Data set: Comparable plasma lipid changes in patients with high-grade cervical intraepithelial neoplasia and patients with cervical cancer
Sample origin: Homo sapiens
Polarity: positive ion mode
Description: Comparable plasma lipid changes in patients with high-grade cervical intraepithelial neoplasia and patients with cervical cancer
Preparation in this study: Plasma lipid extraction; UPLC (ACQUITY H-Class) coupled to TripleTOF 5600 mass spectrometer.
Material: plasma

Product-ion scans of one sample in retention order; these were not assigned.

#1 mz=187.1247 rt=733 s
-----
55.0648:3
88.0208:11
88.0235:8
104.9934:5
127.9506:5
145.0929:8
155.1053:5
187.1218:50
187.1256:100
-----

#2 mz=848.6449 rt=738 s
-----
184.0767:15
770.5809:10
848.6343:100
848.6548:100
-----

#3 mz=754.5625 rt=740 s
-----
308.1138:5
613.5319:5
625.8277:5
632.7746:5
635.1616:5
650.9836:5
692.8396:5
754.5521:100
754.5638:50
754.5715:65
-----

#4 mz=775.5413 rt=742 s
-----
567.9341:5
775.5350:42
775.5468:100
-----

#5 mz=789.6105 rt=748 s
-----
104.1107:4
685.8360:4
688.1950:4
691.7319:4
727.5187:4
727.9836:4
728.5785:4
729.4292:4
730.2269:4
731.5715:4
745.6984:4
789.6042:100
789.6162:41
-----

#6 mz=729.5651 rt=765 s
-----
337.2507:6
338.2686:6
392.2787:6
461.3001:6
588.5416:6
729.5551:100
729.5627:66
-----

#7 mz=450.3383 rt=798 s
-----
58.8910:2
59.0614:24
450.3387:100
-----

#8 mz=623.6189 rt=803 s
-----
59.0602:9
623.6108:100
-----

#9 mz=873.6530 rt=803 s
-----
184.0672:5
815.6144:21
873.6472:100
873.6556:58
-----

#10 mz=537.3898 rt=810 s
-----
282.0445:15
520.1342:15
520.1535:15
537.3918:100
-----

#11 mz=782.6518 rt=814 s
-----
602.5817:18
764.6103:24
764.6181:24
764.6259:24
764.6376:24
764.6454:53
764.6650:35
782.6519:100
782.6598:95
-----

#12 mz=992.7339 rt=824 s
-----
59.0634:5
992.7255:57
992.7344:52
992.7433:100
-----

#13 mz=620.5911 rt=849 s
-----
602.5603:33
602.5777:43
602.5846:100
602.5950:52
602.6019:38
602.6124:24
620.5893:62
-----

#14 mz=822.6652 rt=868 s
-----
128.9532:5
805.6910:9
822.6594:91
822.6675:100
-----

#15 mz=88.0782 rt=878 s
-----
88.1112:39
88.1125:89
88.1139:100
88.1152:49
88.1165:20
-----

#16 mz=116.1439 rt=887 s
-----
72.0820:1
74.0992:16
116.1426:100
-----

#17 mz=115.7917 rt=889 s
-----
72.0834:4
74.0969:88
74.0994:100
-----

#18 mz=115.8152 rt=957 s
-----
72.0832:6
74.0980:100
-----

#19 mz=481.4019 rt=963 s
-----
59.0653:8
421.8632:8
481.3997:100
481.4060:42
-----

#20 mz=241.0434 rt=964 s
-----
139.9904:28
139.9971:55
163.9976:33
180.9807:28
181.0206:100
181.0263:55
181.0320:39
181.9799:22
182.9953:28
241.0448:100
-----

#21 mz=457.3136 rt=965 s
-----
57.0834:5
59.0634:10
440.2766:10
457.3069:53
457.3130:100
-----

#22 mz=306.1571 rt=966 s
-----
84.0902:8
88.1149:8
220.9056:8
221.0673:8
223.1625:8
246.9726:8
289.2702:15
306.1580:100
-----

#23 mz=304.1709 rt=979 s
-----
111.1129:41
111.1159:47
113.0575:41
113.0620:47
199.1652:82
199.1712:100
287.2173:76
287.2221:59
304.1691:53
-----

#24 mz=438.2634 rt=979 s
-----
421.3394:38
421.3481:73
421.3568:46
438.2573:84
438.2632:100
-----

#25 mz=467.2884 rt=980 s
-----
183.0220:18
409.1862:18
409.2404:18
467.2829:100
467.2890:74
-----

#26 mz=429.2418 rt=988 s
-----
59.0611:11
59.0655:11
59.0720:11
88.1135:11
429.2466:100
-----

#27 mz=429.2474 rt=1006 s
-----
59.0653:14
429.2410:100
429.2498:71
-----

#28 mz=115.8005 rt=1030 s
-----
72.0855:5
74.0979:100
-----

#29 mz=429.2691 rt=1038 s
-----
59.0610:16
429.2640:100
-----

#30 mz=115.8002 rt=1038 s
-----
72.0819:7
74.0991:100
-----

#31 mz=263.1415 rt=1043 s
-----
104.9949:80
132.1332:39
132.1413:61
263.1382:100
-----

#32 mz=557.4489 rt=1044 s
-----
499.3491:20
513.9557:29
555.6931:20
557.4464:100
557.4564:100
-----

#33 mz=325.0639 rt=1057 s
-----
324.0537:16
325.0285:10
325.0591:31
325.0667:100
325.0718:69
325.1304:21
325.1559:16
325.1891:16
325.2171:16
325.2298:16
325.2553:10
-----

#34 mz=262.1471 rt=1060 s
-----
97.9899:14
107.9646:14
118.9691:14
135.0480:14
147.0857:14
148.9301:14
155.1510:14
158.0453:14
177.0203:14
177.0448:14
179.0413:14
262.1443:100
262.1465:100
262.1488:71
-----

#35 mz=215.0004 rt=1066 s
-----
59.0614:27
127.1068:13
156.9481:27
173.0894:13
173.1248:20
197.1524:13
215.0010:100
-----

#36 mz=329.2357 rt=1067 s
-----
98.9841:30
174.9868:40
174.9924:50
176.9904:30
251.0014:50
252.9908:60
252.9998:70
329.2351:100
-----

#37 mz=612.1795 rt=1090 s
-----
221.0801:5
280.1731:5
355.0646:5
357.0481:5
418.0076:5
425.8639:5
443.8563:5
444.8689:5
482.9274:5
487.8550:5
488.7916:5
523.9310:5
612.1796:100
-----

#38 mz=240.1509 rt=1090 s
-----
58.0719:14
85.0415:28
127.0843:72
127.1018:28
155.1089:28
240.1482:100
240.1526:58
-----

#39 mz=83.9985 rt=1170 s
-----
84.0102:5
84.0464:10
84.0788:95
84.0814:100
84.0866:61
-----
